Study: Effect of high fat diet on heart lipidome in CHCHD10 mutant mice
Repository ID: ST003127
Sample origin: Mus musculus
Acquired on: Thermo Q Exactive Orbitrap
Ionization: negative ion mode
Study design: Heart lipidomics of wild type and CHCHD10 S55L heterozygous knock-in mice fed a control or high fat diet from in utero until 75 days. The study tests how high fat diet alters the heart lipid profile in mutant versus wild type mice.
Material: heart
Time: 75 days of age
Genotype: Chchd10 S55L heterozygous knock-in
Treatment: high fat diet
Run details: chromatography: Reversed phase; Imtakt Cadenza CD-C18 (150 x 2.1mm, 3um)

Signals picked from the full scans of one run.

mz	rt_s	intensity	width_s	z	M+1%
874.5768	1177	3.8e5	10	1	54
1381.8574	1177	2.7e5	11	1	93
797.5720	1177	1.8e5	15	-	-
1478.0957	1177	1.8e5	7	-	-
1366.9794	1178	2.5e5	18	-	-
986.1705	1178	2.2e5	7	2	107
1488.1387	1179	5.6e5	9	1	113
1554.1444	1179	5.2e5	18	1	90
1380.4721	1179	4.0e5	6	2	84
774.5896	1179	3.6e5	11	-	-
833.2558	1181	2.2e5	8	-	-
208.6561	1181	5.9e4	10	-	-
1531.1479	1182	5.4e5	15	1	56
962.5672	1182	3.1e5	13	1	62
973.6891	1182	2.0e5	11	-	-
876.5915	1182	1.3e5	11	-	-
916.5717	1183	4.4e5	13	1	60
208.4052	1183	4.1e5	11	-	-
208.2799	1183	1.8e5	8	-	-
1535.1888	1183	1.6e5	9	-	-
1037.5878	1183	1.4e5	11	-	-
1365.9764	1184	5.9e5	437	-	-
833.5047	1184	4.4e5	11	-	-
1509.1720	1184	2.3e5	7	1	109
775.5886	1184	2.0e5	7	-	-
884.5768	1184	1.7e5	8	-	-
793.5995	1185	3.7e5	10	-	-
909.6421	1185	3.2e5	26	-	-
200.9100	1185	5.3e4	8	-	-
1355.8423	1186	4.2e5	9	1	75
795.6359	1186	2.5e5	12	-	-
968.5832	1186	1.6e5	15	-	-
820.6199	1188	5.2e5	14	1	43
878.5897	1188	2.4e5	6	-	-
1544.1675	1188	2.0e5	6	1	90
772.5288	1188	1.4e5	9	-	-
1572.9353	1188	1.3e5	9	-	-
1553.2025	1189	5.3e5	7	-	-
923.6460	1189	2.3e5	17	1	71
1236.7544	1189	2.2e5	10	-	-
689.0061	1189	1.2e5	8	-	-
863.5623	1190	5.1e5	13	-	-
798.6013	1190	4.6e5	10	1	52
1590.1490	1190	2.3e5	7	1	103
1485.1772	1190	1.9e5	7	-	-
1574.1523	1190	1.5e5	10	1	91
1546.1204	1190	1.5e5	9	1	82
214.6586	1190	1.1e5	13	-	-
873.6570	1190	9.9e4	13	-	-
769.6210	1191	4.1e5	10	1	41
1568.1920	1191	1.9e5	12	-	-
857.5661	1191	1.5e5	10	-	-
1589.2718	1191	8.3e4	6	-	-
817.5804	1192	3.7e5	14	-	-
1579.2160	1192	2.7e5	7	-	-
730.5586	1192	1.1e5	7	-	-
892.6068	1192	1.0e5	10	-	-
1563.1303	1192	9.2e4	8	-	-
1497.1080	1192	8.3e4	9	-	-
848.5962	1193	5.8e5	15	-	-
1522.1224	1193	5.0e5	7	1	78
898.6358	1193	3.8e5	13	1	23
866.5910	1193	3.7e5	16	1	72
1511.1917	1193	3.4e5	8	1	91
1454.0966	1193	3.4e5	6	1	60
846.5617	1193	3.2e5	17	1	65
1542.1755	1193	3.1e5	12	1	47
819.6160	1193	2.8e5	13	-	-
928.6174	1193	2.2e5	16	1	40
1537.2043	1193	1.9e5	7	1	62
1238.7702	1193	1.8e5	17	-	-
842.6294	1193	1.8e5	12	1	67
864.5660	1193	1.7e5	9	-	-
1506.1240	1193	1.7e5	7	1	71
885.5486	1193	1.7e5	17	-	-
887.5637	1193	1.6e5	14	-	-
1266.9853	1193	1.4e5	43	-	-
1470.0915	1193	1.3e5	8	1	105
1527.1845	1193	1.3e5	10	-	-
1480.1082	1193	1.2e5	5	-	-
856.5045	1193	1.0e5	6	-	-
1331.0988	1193	9.7e4	8	1	105
613.5164	1194	5.0e5	10	1	34
1263.0723	1194	2.8e5	6	1	69
681.5228	1194	1.2e5	9	-	-
847.6978	1194	8.8e4	8	-	-
861.7144	1194	7.4e4	9	-	-
988.5814	1194	6.5e4	12	-	-
722.6056	1196	9.9e4	7	-	-
764.5243	1196	9.5e4	6	-	-
1593.2083	1196	7.4e4	6	-	-
946.5856	1196	5.3e4	10	-	-
897.6336	1197	6.4e5	15	-	-
1279.8271	1197	6.2e5	12	1	69
836.5430	1197	3.0e5	14	1	54
896.6399	1197	2.7e5	10	-	-
628.5528	1197	2.6e5	15	1	45
1237.7640	1197	2.2e5	20	-	-
860.5443	1197	2.1e5	21	-	-
586.4973	1197	1.6e5	8	-	-
535.5204	1197	1.5e5	8	1	32
879.5470	1197	1.2e5	9	-	-
1494.0894	1197	9.0e4	10	-	-
965.6207	1197	8.0e4	7	-	-
822.6209	1197	6.2e4	7	-	-
924.5980	1197	5.6e4	8	-	-
811.5304	1198	2.8e5	14	-	-
866.6297	1198	2.6e5	18	-	-
695.5043	1198	2.3e5	12	1	65
943.5992	1198	1.4e5	10	1	57
994.5993	1198	1.4e5	9	1	50
760.5671	1198	1.3e5	6	1	42
789.5388	1198	1.2e5	8	-	-
872.6540	1198	1.1e5	16	-	-
870.5644	1198	1.0e5	8	1	52
918.5845	1198	9.4e4	8	-	-
625.5530	1198	9.4e4	10	-	-
969.5870	1198	8.8e4	17	-	-
650.9509	1198	8.2e4	42	-	-
800.5602	1198	5.2e4	8	-	-
609.5290	1198	5.1e4	13	-	-
825.6069	1199	4.0e5	9	1	77
645.5423	1199	1.4e5	10	1	39
914.6227	1199	8.8e4	10	-	-
1504.1095	1199	7.4e4	12	1	129
1331.8190	1199	7.3e4	7	-	-
1207.7174	1199	6.8e4	8	-	-
827.5171	1199	6.7e4	9	-	-
299.2591	1199	5.8e4	22	-	-
930.5460	1199	4.9e4	10	-	-
810.5291	1200	3.4e5	31	-	-
722.5506	1200	3.2e5	9	1	46
898.5817	1200	1.7e5	17	1	55
1590.1824	1200	1.5e5	7	1	102
853.5318	1200	6.1e4	7	-	-
835.5322	1201	2.4e5	13	-	-
870.6201	1201	8.1e4	9	-	-
805.5361	1201	5.7e4	8	-	-
963.6446	1201	5.5e4	6	-	-
1495.0932	1201	5.3e4	9	-	-
622.5424	1203	6.6e5	9	1	45
639.5323	1203	4.5e5	9	1	44
861.5402	1203	4.0e5	8	-	-
1554.1289	1203	2.7e5	8	1	91
1564.1661	1203	2.5e5	8	1	90
912.5363	1203	2.5e5	8	1	56
1561.2037	1203	1.7e5	7	1	39
796.5452	1203	1.6e5	16	1	47
1216.7836	1203	1.5e5	7	1	85
1199.7938	1203	1.4e5	9	1	73
840.5609	1203	1.3e5	9	-	-
612.5135	1203	1.2e5	7	-	-
906.5195	1203	1.1e5	6	1	59
963.4945	1203	8.5e4	5	1	75
1529.1122	1203	7.2e4	5	-	-
929.5264	1203	7.1e4	6	-	-
722.5151	1203	6.9e4	14	-	-
906.6288	1203	6.8e4	12	-	-
1571.1259	1203	5.7e4	5	1	130
1249.3113	1203	5.2e4	7	-	-
782.5706	1204	3.2e5	13	1	53
766.5720	1204	2.1e5	13	1	41
786.5271	1204	1.6e5	14	1	65
790.5746	1204	1.5e5	12	-	-
601.5157	1204	1.3e5	7	1	39
715.5773	1204	1.3e5	9	1	46
918.6605	1204	9.4e4	13	1	57
845.6115	1204	7.6e4	16	-	-
1548.1361	1204	6.8e4	7	-	-
1034.7381	1204	6.0e4	7	-	-
1552.1176	1204	6.0e4	5	-	-
902.5114	1204	5.7e4	6	-	-
584.5269	1205	1.8e5	8	1	39
1520.1053	1205	1.4e5	16	1	95
1496.1066	1205	1.2e5	12	1	100
767.6065	1205	9.8e4	9	-	-
1239.7730	1205	6.6e4	13	-	-
1135.7207	1205	6.4e4	8	-	-
749.5699	1205	5.4e4	13	-	-
1544.1035	1206	2.0e5	8	1	86
875.5143	1206	1.4e5	12	1	43
1529.2026	1206	1.2e5	9	-	-
1560.1844	1206	8.3e4	6	-	-
896.5077	1206	7.5e4	15	-	-
625.5162	1206	7.1e4	17	-	-
1562.1185	1206	6.5e4	15	-	-
663.6294	1206	5.1e4	7	-	-
802.5150	1207	2.5e5	13	1	40
931.6395	1207	1.9e5	10	1	63
1488.1005	1207	1.8e5	12	1	79
1474.1244	1207	1.6e5	8	1	53
788.5490	1207	1.4e5	28	-	-
1464.1023	1207	1.1e5	7	1	76
936.5828	1207	7.9e4	8	-	-
824.6204	1207	7.9e4	12	-	-
791.5792	1207	6.3e4	15	-	-
1503.1834	1207	6.1e4	12	1	88
283.2642	1207	5.6e4	22	-	-
894.4848	1207	5.6e4	9	-	-
1537.1041	1207	5.3e4	8	-	-
